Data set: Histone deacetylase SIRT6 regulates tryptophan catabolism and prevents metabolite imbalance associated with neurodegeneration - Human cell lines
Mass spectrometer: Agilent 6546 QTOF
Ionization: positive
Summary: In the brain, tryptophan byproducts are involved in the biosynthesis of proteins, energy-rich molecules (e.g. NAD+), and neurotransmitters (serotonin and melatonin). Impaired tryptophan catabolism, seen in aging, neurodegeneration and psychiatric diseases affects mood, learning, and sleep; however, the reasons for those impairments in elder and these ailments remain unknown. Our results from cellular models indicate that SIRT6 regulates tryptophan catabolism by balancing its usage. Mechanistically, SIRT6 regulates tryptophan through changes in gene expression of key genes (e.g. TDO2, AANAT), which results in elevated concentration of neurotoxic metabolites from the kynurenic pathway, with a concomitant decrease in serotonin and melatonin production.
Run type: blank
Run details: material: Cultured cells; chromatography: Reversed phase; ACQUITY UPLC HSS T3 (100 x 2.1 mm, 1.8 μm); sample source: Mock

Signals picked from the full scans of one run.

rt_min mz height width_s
11.76 654.667 2.9e4 132
11.76 705.025 1.7e4 142
11.76 76.039 1.1e4 257
11.76 931.987 1.0e4 190
11.76 938.999 8.8e3 10
11.76 935.011 8.7e3 158
11.76 961.963 7.6e3 84
11.80 981.496 5.1e4 148
11.80 292.102 4.8e4 170
11.80 225.148 1.9e4 5
11.80 807.434 8.3e3 132
11.80 249.146 7.9e3 9
11.82 654.333 2.8e4 128
11.82 90.055 2.0e4 538
11.82 659.239 1.7e4 170
11.82 991.985 1.5e4 170
11.82 952.466 9.0e3 95
11.82 313.235 8.7e3 74
11.84 613.330 2.6e4 147
11.84 337.234 2.0e4 6
11.84 279.230 8.7e3 26
11.87 201.184 3.7e4 9
11.87 933.506 2.5e4 180
11.87 149.988 1.2e4 150
11.89 454.154 2.3e4 164
11.89 647.991 1.4e4 129
11.89 945.504 9.2e3 219
11.91 330.335 1.3e4 5
11.91 184.169 1.2e4 8
11.93 920.495 4.4e4 162
11.93 426.304 2.2e4 5
11.93 325.199 2.1e4 5
11.93 265.104 1.8e4 6
11.93 802.476 1.4e4 163
11.93 197.153 1.0e4 40
11.95 229.119 2.6e4 5
11.95 252.195 1.9e4 5
11.95 300.289 1.1e4 10
11.95 113.059 8.9e3 11
11.97 309.130 3.5e4 4
11.97 934.008 2.5e4 198
11.97 891.657 1.8e4 170
11.97 970.982 1.6e4 125
11.99 981.998 3.4e4 147
11.99 274.091 1.5e4 163
11.99 286.310 1.3e4 5
11.99 944.495 9.9e3 182
11.99 814.976 7.8e3 74
12.01 262.143 3.9e4 5
12.01 211.169 2.8e4 6
12.03 81.070 2.4e4 6
12.03 879.456 1.8e4 142
12.03 852.942 8.0e3 109
12.05 137.132 4.2e4 6
12.05 257.128 4.1e4 5
12.05 655.336 1.4e4 99
12.05 337.125 1.0e4 8
12.07 309.203 3.4e4 5
12.07 157.122 2.4e4 6
12.07 880.458 1.1e4 99
12.07 713.700 8.8e3 147
12.07 219.136 8.4e3 10
12.07 131.118 8.3e3 331
12.07 949.956 7.9e3 184
12.07 704.665 7.7e3 28
12.09 794.967 1.0e4 96
12.09 869.443 9.7e3 133
12.09 705.358 9.4e3 104
12.12 87.509 8.7e3 139
12.12 293.105 7.8e3 91
12.14 213.148 2.9e4 5
12.14 110.008 2.2e4 583
12.14 897.483 9.6e3 137
12.14 693.418 8.4e3 163
12.16 308.221 1.4e4 5
12.16 938.949 8.2e3 60
12.16 899.986 8.0e3 64
12.16 302.304 7.7e3 5
12.18 367.142 2.1e4 170
12.18 982.500 1.6e4 145
12.18 195.993 1.2e4 178
12.18 944.998 9.7e3 190
12.18 705.363 7.8e3 13
12.20 242.284 2.4e4 9
12.20 947.451 2.3e4 143
12.20 449.148 2.2e4 10
12.20 466.174 1.4e4 10
12.20 911.489 1.3e4 168
12.20 919.688 1.2e4 197
12.20 622.673 1.0e4 140
12.20 815.471 8.1e3 170
12.20 598.658 7.9e3 70
12.22 745.249 1.8e4 132
12.22 93.004 8.3e3 165
12.24 268.154 2.2e4 5
12.24 252.195 1.5e4 5
12.24 801.974 1.4e4 172
12.24 206.096 1.3e4 5
12.24 789.967 9.5e3 174
12.26 219.137 2.9e4 6
12.26 93.503 2.1e4 157
12.26 949.454 1.1e4 200
12.28 256.299 2.7e4 9
12.28 910.485 2.1e4 162
12.28 348.069 1.8e4 214
12.28 239.163 1.4e4 8
12.28 896.982 9.3e3 135
12.28 795.468 9.1e3 174
12.28 327.007 9.0e3 5
12.30 311.184 1.6e4 5
12.30 261.145 1.1e4 5
12.30 962.466 7.9e3 109
12.30 911.990 7.7e3 117
12.32 221.153 4.7e4 5
12.32 220.145 3.2e4 4
12.32 139.987 1.6e4 5
12.32 961.464 1.1e4 170
12.35 209.153 2.4e4 6
12.35 288.264 2.0e4 5
12.35 382.267 1.5e4 5
12.35 183.137 1.1e4 23
12.35 921.495 9.4e3 93
12.35 938.993 9.3e3 28
12.37 722.413 3.0e4 135
12.37 228.195 1.4e4 5
12.37 204.086 1.2e4 179
12.37 140.961 1.1e4 127
12.37 692.917 1.0e4 137
12.37 154.967 9.2e3 159
12.37 814.982 8.7e3 25
12.37 853.443 7.7e3 53
12.39 890.654 3.2e4 173
12.39 223.988 2.0e4 241
12.39 199.169 1.7e4 9
12.39 328.356 1.2e4 8
12.39 992.988 1.0e4 182
12.39 979.986 7.6e3 48
12.41 409.174 2.5e4 5
12.43 808.981 9.2e3 152
12.45 910.987 2.1e4 160
12.45 723.417 1.3e4 130
12.45 373.127 1.1e4 5
12.45 826.467 1.0e4 125
12.45 814.970 8.5e3 96
12.45 544.306 7.7e3 103
12.47 918.685 2.0e4 183
12.47 186.185 2.0e4 5
12.47 181.988 1.4e4 125
12.47 355.368 1.1e4 6
12.47 706.934 8.8e3 20
12.47 323.221 8.4e3 8
12.49 98.961 1.4e4 142
12.49 126.960 9.7e3 115
12.51 329.229 3.5e4 8
12.51 70.991 2.9e4 124
12.51 307.247 1.9e4 6
12.51 324.274 1.6e4 9
12.51 171.138 1.2e4 11
12.51 932.492 8.7e3 143
12.53 774.947 3.7e4 157
12.53 947.953 2.4e4 133
12.53 238.216 1.4e4 6
12.53 705.360 7.9e3 43
12.53 892.662 7.8e3 175
12.55 432.237 2.6e4 5
12.55 639.223 2.2e4 169
12.55 371.276 1.0e4 16
12.55 410.346 8.5e3 20
12.55 632.637 8.2e3 104
12.58 437.192 4.1e4 5
12.58 309.214 3.7e4 8
12.58 211.169 3.2e4 5
12.58 775.449 1.6e4 143
12.58 211.205 1.4e4 9
12.58 332.289 1.1e4 9
12.58 327.250 9.5e3 18
12.58 815.978 8.1e3 108
12.60 201.184 1.8e4 9
12.60 948.953 1.4e4 144
12.62 328.357 2.2e4 9
12.64 323.146 4.1e4 8
12.64 118.094 3.5e4 24
12.64 318.190 2.2e4 8
12.64 346.222 1.7e4 5
12.64 631.970 9.2e3 145
12.64 926.006 8.2e3 129
12.68 172.169 4.6e4 6
12.68 427.313 4.1e4 6
12.68 597.483 1.2e4 9
12.68 183.174 9.9e3 46
12.68 322.271 9.8e3 5
12.68 326.341 9.5e3 5
12.68 640.226 8.0e3 160
12.70 788.963 5.3e4 180
12.70 925.505 1.8e4 149
12.70 253.143 1.7e4 6
12.70 295.189 1.4e4 5
12.70 598.324 7.7e3 119
12.72 267.204 4.6e4 5
12.72 384.282 2.6e4 6
12.72 124.964 2.3e4 144
12.72 191.179 2.2e4 9
12.72 817.420 1.7e4 118
12.72 153.127 1.5e4 10
12.72 815.957 1.4e4 127
12.72 544.284 9.5e3 10
12.74 159.138 4.7e4 5
12.74 141.127 2.7e4 5
12.74 225.148 2.5e4 5
12.74 801.904 2.3e4 112
12.74 781.484 1.6e4 207
12.74 803.405 1.2e4 117
12.74 706.933 1.1e4 158
12.74 714.416 1.0e4 115
12.74 57.070 9.4e3 10
12.74 906.992 9.1e3 162
12.74 544.949 9.0e3 85
12.74 818.959 8.5e3 158
12.74 174.956 8.1e3 203
12.76 241.177 1.8e4 5
12.76 91.511 1.6e4 14
12.76 200.200 1.1e4 6
12.78 186.185 2.9e4 6
12.78 815.919 2.9e4 134
12.78 329.229 9.4e3 8
12.78 433.212 8.2e3 120
12.80 924.501 2.7e4 167
12.80 714.918 8.3e3 117
12.80 327.250 8.2e3 11
12.83 92.005 4.8e4 138
12.83 257.114 2.2e4 9
12.83 632.304 8.5e3 119
12.83 221.153 8.0e3 23
12.85 235.132 2.4e4 9
12.85 280.190 1.6e4 9
12.85 952.963 1.0e4 159
12.85 432.715 8.1e3 94
12.87 328.357 3.7e4 8
12.87 722.915 2.4e4 142
12.87 825.968 1.3e4 108
12.87 544.282 9.9e3 74
12.87 138.980 8.8e3 132
12.89 298.237 2.9e4 5
12.89 112.519 1.6e4 125
12.89 253.179 1.4e4 5
12.89 71.990 1.1e4 148
12.89 408.331 7.8e3 23
12.91 802.904 1.7e4 118
12.91 187.983 9.2e3 134
12.91 364.305 8.9e3 13
12.93 143.959 3.3e4 128
12.93 129.127 2.5e4 4
12.93 244.227 2.3e4 6
12.93 326.341 2.0e4 8
12.93 198.185 1.9e4 8
12.93 99.969 1.4e4 134
12.93 360.310 1.3e4 10
12.95 113.017 1.9e4 137
12.95 535.273 7.7e3 58
12.95 574.489 7.7e3 157
12.97 371.276 9.4e3 21
12.99 286.310 1.5e4 8
12.99 816.457 1.5e4 123
12.99 323.305 1.1e4 6
12.99 327.213 8.5e3 6
13.01 111.521 3.2e4 132
13.01 209.153 2.3e4 5
13.01 237.148 1.2e4 6
13.01 372.347 1.1e4 5
13.01 213.184 9.2e3 63
13.01 860.533 8.3e3 175
13.03 360.216 2.8e4 5
13.03 539.209 2.2e4 5
13.03 337.141 2.0e4 6
13.03 166.098 1.9e4 6
13.06 184.994 1.3e4 157
13.08 272.258 4.3e4 6
13.08 249.182 4.2e4 6
13.08 227.200 2.8e4 6
13.08 140.995 1.2e4 127
13.08 249.146 1.0e4 5
13.08 272.222 9.8e3 5
13.10 432.213 1.3e4 119
13.10 544.616 8.1e3 95
13.12 145.954 1.5e4 139
13.12 188.978 1.5e4 122
13.12 223.169 1.1e4 11
13.12 453.208 1.0e4 13
13.12 327.250 8.8e3 16
13.14 332.279 5.0e4 5
13.14 315.252 3.9e4 5
13.14 360.310 3.1e4 5
13.14 548.474 2.8e4 189
13.14 356.279 1.9e4 6
13.14 353.208 1.6e4 6
13.14 297.241 1.6e4 6
13.14 279.231 1.2e4 6
13.14 185.153 7.7e3 11
13.16 544.282 8.0e3 40
13.18 199.169 2.5e4 8
13.18 65.012 2.3e4 313
13.18 802.405 1.9e4 119
13.18 952.462 1.0e4 107
13.18 423.742 9.9e3 103
13.20 337.104 1.9e4 5
13.22 271.132 1.7e4 5
13.24 387.271 1.1e4 13
13.24 382.315 9.4e3 14
13.31 399.357 2.9e4 5
13.31 421.339 2.0e4 5
13.31 522.458 1.1e4 177
13.31 286.906 8.3e3 124
13.31 369.260 7.6e3 21
13.33 105.033 1.9e4 5
13.33 284.910 1.8e4 129
13.33 186.185 1.4e4 6
13.35 816.920 2.4e4 128
13.35 158.154 2.1e4 11
13.35 282.206 1.7e4 6
13.35 333.203 8.9e3 23
13.37 214.216 4.8e4 5
13.39 236.029 4.0e4 5
13.39 211.169 1.5e4 11
13.41 573.486 1.5e4 195
13.41 887.561 1.3e4 183
13.41 575.501 1.1e4 188
13.43 322.258 4.9e4 6
13.43 277.200 2.6e4 6
13.43 863.419 1.0e4 133
13.43 514.394 8.7e3 5
13.45 311.126 1.4e4 5
13.47 470.367 1.2e4 5
13.47 599.501 8.4e3 205
13.49 211.946 9.2e3 148
13.49 953.463 8.9e3 144
13.51 430.388 2.8e4 6
13.51 521.455 2.3e4 204
13.51 546.487 2.2e4 38
13.51 219.137 1.4e4 5
13.56 526.312 1.9e4 58
13.56 382.315 1.8e4 5
13.56 387.271 1.6e4 6
13.56 410.346 9.2e3 6
13.56 360.362 9.0e3 6
13.56 495.439 8.1e3 193
13.58 400.211 4.5e4 6
13.58 377.135 4.3e4 5
13.58 393.109 1.3e4 5
13.58 627.533 1.1e4 165
13.58 494.214 1.1e4 8
13.58 355.152 1.1e4 6
13.58 343.245 1.1e4 5
13.58 337.142 1.1e4 9
13.60 338.341 1.9e4 39
13.62 225.148 2.8e4 5
13.62 185.153 1.8e4 5
13.62 876.556 1.5e4 163
13.64 221.153 2.9e4 6
13.66 825.529 2.8e4 165
13.66 400.377 1.2e4 6
13.68 229.143 3.3e4 5
13.68 251.125 2.0e4 5
13.68 140.076 1.9e4 351
13.68 241.178 8.1e3 8
13.70 141.071 2.4e4 135
13.70 549.483 1.3e4 194
13.72 807.499 5.2e4 209
13.74 809.509 1.6e4 195
13.74 91.511 9.3e3 31
13.77 298.346 5.1e4 18
13.81 372.135 2.9e4 5
13.83 223.169 2.1e4 5
13.85 798.511 1.4e4 198
13.85 117.138 1.2e4 132
13.85 181.158 1.2e4 9
13.87 328.320 1.4e4 11
13.91 291.252 3.6e4 13
13.91 60.050 1.9e4 241
13.91 247.226 1.3e4 14
13.91 329.208 1.3e4 13
13.91 279.230 8.7e3 39
13.93 269.208 4.7e4 13
13.93 292.284 2.0e4 14
13.93 335.278 1.5e4 15
13.93 264.253 1.1e4 15
13.93 182.190 9.0e3 23
13.93 85.101 8.6e3 8
13.97 861.543 8.0e3 160
14.00 566.273 1.4e4 9
14.00 214.216 1.1e4 13
14.02 267.156 1.6e4 6
14.02 904.588 1.5e4 163
14.02 223.168 1.3e4 6
14.02 193.158 1.1e4 13
14.02 57.069 8.7e3 9
14.02 362.362 8.6e3 25
14.04 339.287 1.2e4 18
14.04 259.109 1.0e4 18
14.06 221.153 3.1e4 14
14.06 238.180 2.8e4 14
